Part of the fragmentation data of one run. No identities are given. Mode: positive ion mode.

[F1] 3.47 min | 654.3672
Product m/z | I(rel) [%]
----- | -----
353.187 | 7
581.241 | 4
581.276 | 12
637.337 | 100

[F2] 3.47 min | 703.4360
Product m/z | I(rel) [%]
----- | -----
219.176 | 8
311.239 | 3
336.207 | 1
430.077 | 2
467.267 | 11
485.276 | 10
703.439 | 100

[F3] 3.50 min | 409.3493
Product m/z | I(rel) [%]
----- | -----
71.091 | 10
114.135 | 4
121.027 | 4
149.024 | 100
150.027 | 54
167.033 | 11
168.036 | 9
280.166 | 11
392.286 | 65
409.349 | 38

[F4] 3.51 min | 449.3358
Product m/z | I(rel) [%]
----- | -----
59.063 | 81
222.946 | 8
238.944 | 5
256.960 | 5
372.116 | 4
449.336 | 100

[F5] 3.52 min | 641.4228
Product m/z | I(rel) [%]
----- | -----
219.174 | 100
373.161 | 5
416.964 | 5
458.386 | 6
458.405 | 6
582.393 | 6
641.422 | 28

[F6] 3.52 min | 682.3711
Product m/z | I(rel) [%]
----- | -----
119.085 | 27
516.221 | 5
531.276 | 100
665.347 | 48
682.365 | 61

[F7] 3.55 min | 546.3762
Product m/z | I(rel) [%]
----- | -----
119.085 | 9
133.064 | 26
177.091 | 70
229.083 | 13
291.230 | 12
403.193 | 8
413.295 | 6
427.295 | 14
486.258 | 7
546.371 | 100

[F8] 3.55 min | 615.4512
Product m/z | I(rel) [%]
----- | -----
89.061 | 5
282.253 | 14
495.225 | 14
495.272 | 11
526.283 | 7
555.060 | 7
555.232 | 5
555.258 | 24
606.938 | 15
615.455 | 100

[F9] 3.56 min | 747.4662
Product m/z | I(rel) [%]
----- | -----
276.100 | 9
400.153 | 11
438.192 | 5
506.190 | 53
562.249 | 37
618.315 | 100
674.372 | 24
730.435 | 18
730.472 | 9
747.473 | 19

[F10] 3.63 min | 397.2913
Product m/z | I(rel) [%]
----- | -----
119.088 | 17
149.025 | 19
150.028 | 23
155.032 | 25
173.043 | 30
256.966 | 60
285.179 | 25
323.222 | 28
355.257 | 17
397.293 | 100

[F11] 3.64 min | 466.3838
Product m/z | I(rel) [%]
----- | -----
88.116 | 12
209.029 | 12
225.042 | 9
343.017 | 43
361.034 | 6
429.076 | 4
431.085 | 100
449.095 | 33
449.359 | 4
466.378 | 10

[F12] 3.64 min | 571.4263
Product m/z | I(rel) [%]
----- | -----
413.268 | 57
448.399 | 7
469.340 | 7
490.474 | 7
509.243 | 17
511.359 | 11
553.375 | 6
554.380 | 37
562.914 | 14
571.434 | 100

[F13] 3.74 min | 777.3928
Product m/z | I(rel) [%]
----- | -----
163.111 | 9
219.182 | 4
486.141 | 7
592.196 | 10
648.232 | 18
648.257 | 10
704.309 | 100
760.371 | 70
760.404 | 9
777.392 | 23

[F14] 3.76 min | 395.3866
Product m/z | I(rel) [%]
----- | -----
57.072 | 38
97.104 | 100
149.026 | 21
150.028 | 21
151.031 | 62
152.030 | 21
177.983 | 23
196.122 | 71

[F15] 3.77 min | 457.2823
Product m/z | I(rel) [%]
----- | -----
173.048 | 9
285.164 | 6
323.225 | 68
323.255 | 8
341.236 | 28
397.267 | 20
397.300 | 20
401.242 | 2
415.303 | 2
457.282 | 100

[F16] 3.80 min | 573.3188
Product m/z | I(rel) [%]
----- | -----
119.086 | 18
133.066 | 8
133.099 | 7
161.132 | 46
175.106 | 8
263.126 | 8
411.178 | 11
439.246 | 7
469.281 | 12
573.323 | 100

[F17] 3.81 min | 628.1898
Product m/z | I(rel) [%]
----- | -----
223.066 | 40
267.002 | 21
281.051 | 19
297.076 | 12
299.060 | 9
341.022 | 23
355.070 | 85
371.104 | 100
429.082 | 16
445.113 | 18

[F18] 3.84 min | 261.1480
Product m/z | I(rel) [%]
----- | -----
98.976 | 100
99.982 | 29
140.002 | 28
140.989 | 18
141.008 | 11
158.995 | 26
160.000 | 18
160.036 | 16
200.025 | 15
201.059 | 14

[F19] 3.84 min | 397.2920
Product m/z | I(rel) [%]
----- | -----
149.023 | 26
150.024 | 23
155.030 | 13
173.044 | 24
216.948 | 11
250.081 | 11
256.967 | 28
285.167 | 19
380.224 | 16
397.293 | 100

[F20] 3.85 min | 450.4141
Product m/z | I(rel) [%]
----- | -----
59.063 | 100
60.085 | 13
151.095 | 19
207.030 | 11
281.049 | 10
341.053 | 78
347.317 | 90
415.352 | 21
433.148 | 12
433.393 | 24

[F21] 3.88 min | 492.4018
Product m/z | I(rel) [%]
----- | -----
60.083 | 3
102.129 | 100
175.109 | 4
251.048 | 6
307.110 | 18
363.172 | 33
419.234 | 28
475.187 | 3
475.295 | 40
492.403 | 19

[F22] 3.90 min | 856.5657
Product m/z | I(rel) [%]
----- | -----
184.074 | 11
726.479 | 1
761.491 | 2
820.528 | 1
820.542 | 1
820.564 | 3
838.565 | 15
853.837 | 2
856.569 | 100

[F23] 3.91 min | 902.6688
Product m/z | I(rel) [%]
----- | -----
417.338 | 9
421.369 | 28
449.360 | 9
467.376 | 33
477.356 | 23
495.369 | 47
512.395 | 100
842.418 | 17
842.447 | 13
842.538 | 14

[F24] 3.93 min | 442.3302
Product m/z | I(rel) [%]
----- | -----
57.075 | 4
102.129 | 8
172.941 | 8
176.030 | 13
214.951 | 17
217.927 | 8
442.325 | 100

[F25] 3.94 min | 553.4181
Product m/z | I(rel) [%]
----- | -----
59.062 | 11
339.111 | 7
377.335 | 8
395.249 | 6
449.172 | 6
489.468 | 13
493.361 | 6
517.457 | 23
535.408 | 13
553.416 | 100

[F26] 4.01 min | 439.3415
Product m/z | I(rel) [%]
----- | -----
187.910 | 50
214.951 | 96
232.960 | 66
274.980 | 100
333.307 | 60
335.330 | 66
351.317 | 48
351.349 | 68
377.340 | 44
404.356 | 80

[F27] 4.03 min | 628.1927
Product m/z | I(rel) [%]
----- | -----
223.066 | 24
267.001 | 22
281.050 | 22
285.006 | 9
341.019 | 11
355.070 | 100
371.100 | 85
429.086 | 24
445.121 | 30
628.188 | 35

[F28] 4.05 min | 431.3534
Product m/z | I(rel) [%]
----- | -----
167.069 | 12
193.084 | 3
297.278 | 6
298.284 | 46
319.086 | 16
431.354 | 100

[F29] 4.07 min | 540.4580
Product m/z | I(rel) [%]
----- | -----
102.129 | 100
133.084 | 11
223.064 | 24
224.069 | 11
283.043 | 19
299.076 | 11
327.201 | 23
469.409 | 13
523.429 | 14
540.461 | 83

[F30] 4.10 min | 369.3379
Product m/z | I(rel) [%]
----- | -----
59.065 | 5
85.067 | 13
147.119 | 5
149.018 | 5
164.958 | 7
266.982 | 29
287.278 | 9
309.034 | 20
324.333 | 16
369.339 | 100

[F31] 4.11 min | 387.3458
Product m/z | I(rel) [%]
----- | -----
67.056 | 9
85.064 | 5
220.957 | 11
284.999 | 18
325.944 | 13
327.079 | 77
328.084 | 6
369.333 | 43
370.132 | 27
387.340 | 100

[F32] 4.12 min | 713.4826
Product m/z | I(rel) [%]
----- | -----
163.108 | 21
219.173 | 50
411.186 | 23
416.146 | 28
472.200 | 20
528.261 | 35
564.418 | 27
584.342 | 28
678.456 | 20
678.479 | 100

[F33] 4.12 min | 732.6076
Product m/z | I(rel) [%]
----- | -----
149.023 | 21
167.035 | 7
184.072 | 4
261.146 | 4
279.160 | 8
342.338 | 4
391.285 | 100
408.312 | 5
672.348 | 5
732.609 | 8

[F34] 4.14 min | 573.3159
Product m/z | I(rel) [%]
----- | -----
119.088 | 19
133.099 | 14
161.132 | 51
175.113 | 6
263.127 | 13
307.117 | 5
397.203 | 7
439.247 | 6
477.323 | 5
573.317 | 100

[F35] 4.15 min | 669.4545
Product m/z | I(rel) [%]
----- | -----
119.086 | 31
219.175 | 86
237.163 | 32
238.169 | 32
279.091 | 32
283.256 | 14
413.198 | 20
416.224 | 19
609.414 | 13
652.369 | 100

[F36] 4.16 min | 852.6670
Product m/z | I(rel) [%]
----- | -----
413.266 | 4
414.271 | 5
415.357 | 4
427.355 | 9
444.383 | 64
445.368 | 5
461.374 | 4
462.394 | 100
852.670 | 14

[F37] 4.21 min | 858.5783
Product m/z | I(rel) [%]
----- | -----
184.074 | 22
674.433 | 3
805.542 | 4
806.554 | 6
822.561 | 8
823.583 | 4
824.585 | 5
840.537 | 10
840.566 | 12
858.577 | 100

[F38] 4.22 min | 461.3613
Product m/z | I(rel) [%]
----- | -----
81.075 | 2
137.059 | 2
153.061 | 1
234.926 | 4
243.191 | 3
358.962 | 9
401.323 | 4
401.342 | 5
419.345 | 20
461.358 | 100

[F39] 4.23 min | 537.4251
Product m/z | I(rel) [%]
----- | -----
59.063 | 33
147.064 | 10
281.052 | 14
337.204 | 29
375.289 | 11
417.171 | 19
429.367 | 13
477.322 | 28
520.138 | 8
537.422 | 100

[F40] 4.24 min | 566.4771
Product m/z | I(rel) [%]
----- | -----
88.113 | 23
147.118 | 4
219.162 | 3
369.349 | 100
391.283 | 10
415.314 | 3
549.362 | 6
566.473 | 22

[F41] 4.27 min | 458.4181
Product m/z | I(rel) [%]
----- | -----
88.112 | 88
174.045 | 12
285.165 | 12
349.245 | 11
397.294 | 19
398.295 | 100
416.309 | 35
440.359 | 10
441.330 | 24
458.414 | 34

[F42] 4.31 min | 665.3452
Product m/z | I(rel) [%]
----- | -----
119.086 | 25
133.065 | 16
237.162 | 28
251.143 | 5
279.123 | 13
411.178 | 8
413.196 | 6
429.193 | 17
441.195 | 12
665.345 | 100

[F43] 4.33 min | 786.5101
Product m/z | I(rel) [%]
----- | -----
59.063 | 7
149.029 | 1
184.073 | 6
379.217 | 6
396.288 | 2
724.336 | 2
726.405 | 8
726.445 | 2
750.480 | 1
786.518 | 100

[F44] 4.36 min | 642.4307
Product m/z | I(rel) [%]
----- | -----
119.088 | 14
211.208 | 25
357.257 | 14
357.267 | 19
369.344 | 15
491.341 | 100
582.269 | 19
625.392 | 36
625.417 | 20
642.440 | 42

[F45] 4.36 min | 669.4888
Product m/z | I(rel) [%]
----- | -----
279.094 | 7
413.263 | 2
486.425 | 28
610.418 | 34
652.382 | 1
669.488 | 100

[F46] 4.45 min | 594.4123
Product m/z | I(rel) [%]
----- | -----
119.084 | 47
184.073 | 28
426.310 | 13
475.036 | 5
487.068 | 8
559.453 | 15
577.206 | 21
577.382 | 100
577.403 | 9
594.404 | 92

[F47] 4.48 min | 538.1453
Product m/z | I(rel) [%]
----- | -----
207.032 | 35
223.065 | 100
225.044 | 31
281.051 | 69
281.063 | 16
297.095 | 10
299.061 | 38
460.357 | 16
503.115 | 30
538.140 | 48

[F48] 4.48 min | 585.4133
Product m/z | I(rel) [%]
----- | -----
116.971 | 2
134.978 | 1
165.090 | 2
195.037 | 17
288.958 | 1
393.026 | 2
413.265 | 1
510.022 | 1
536.745 | 3
585.409 | 100

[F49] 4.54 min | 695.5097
Product m/z | I(rel) [%]
----- | -----
512.442 | 18
580.537 | 5
636.433 | 27
637.425 | 1
695.504 | 100

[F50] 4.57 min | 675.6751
Product m/z | I(rel) [%]
----- | -----
184.073 | 51
185.076 | 16
186.078 | 7
303.305 | 7
321.316 | 13
338.341 | 100
675.676 | 26

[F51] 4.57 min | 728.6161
Product m/z | I(rel) [%]
----- | -----
113.131 | 4
149.023 | 37
167.033 | 12
279.158 | 12
391.285 | 100

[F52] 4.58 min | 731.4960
Product m/z | I(rel) [%]
----- | -----
184.071 | 5
301.119 | 8
414.287 | 3
671.362 | 9
671.392 | 5
713.482 | 100
714.489 | 7
731.498 | 63

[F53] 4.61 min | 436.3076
Product m/z | I(rel) [%]
----- | -----
71.086 | 6
149.025 | 20
279.155 | 8
333.176 | 7
376.284 | 12
391.297 | 5
418.159 | 8
418.393 | 9
419.162 | 100
419.308 | 10

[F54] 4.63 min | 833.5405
Product m/z | I(rel) [%]
----- | -----
217.159 | 9
219.174 | 35
524.274 | 19
592.264 | 15
631.323 | 5
648.328 | 10
704.385 | 8
742.440 | 7
798.504 | 6
833.539 | 100

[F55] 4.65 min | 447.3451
Product m/z | I(rel) [%]
----- | -----
149.026 | 5
181.046 | 100
201.098 | 13
429.322 | 9
429.377 | 19
429.391 | 9

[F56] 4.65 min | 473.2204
Product m/z | I(rel) [%]
----- | -----
147.020 | 14
147.116 | 5
165.033 | 6
229.005 | 6
305.035 | 6
335.176 | 3
361.097 | 9
417.157 | 100
473.221 | 34

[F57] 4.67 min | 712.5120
Product m/z | I(rel) [%]
----- | -----
88.115 | 14
413.245 | 7
414.283 | 11
695.484 | 7
712.512 | 100

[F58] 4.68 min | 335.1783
Product m/z | I(rel) [%]
----- | -----
149.021 | 25
169.093 | 10
215.142 | 12
243.174 | 28
256.963 | 19
256.977 | 19
279.112 | 30
283.151 | 20
290.981 | 14
335.181 | 100

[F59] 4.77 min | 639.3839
Product m/z | I(rel) [%]
----- | -----
335.178 | 8
336.181 | 10
453.123 | 10
454.127 | 13
509.185 | 24
510.188 | 35
565.247 | 12
566.250 | 38
621.310 | 14
622.311 | 100

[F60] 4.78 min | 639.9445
Product m/z | I(rel) [%]
----- | -----
223.052 | 8
279.115 | 7
336.181 | 8
453.122 | 8
454.126 | 13
509.185 | 18
510.189 | 50
565.246 | 7
566.250 | 39
622.311 | 100

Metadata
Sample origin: Homo sapiens
Study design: Plasma lipidomics of patients with metabolic syndrome across several clinic visits, compared with control subjects. Pooled plasma, experiment pools and lipid standards serve as quality controls.
Clinical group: metabolic syndrome
Material: plasma
Time: visit 3
Data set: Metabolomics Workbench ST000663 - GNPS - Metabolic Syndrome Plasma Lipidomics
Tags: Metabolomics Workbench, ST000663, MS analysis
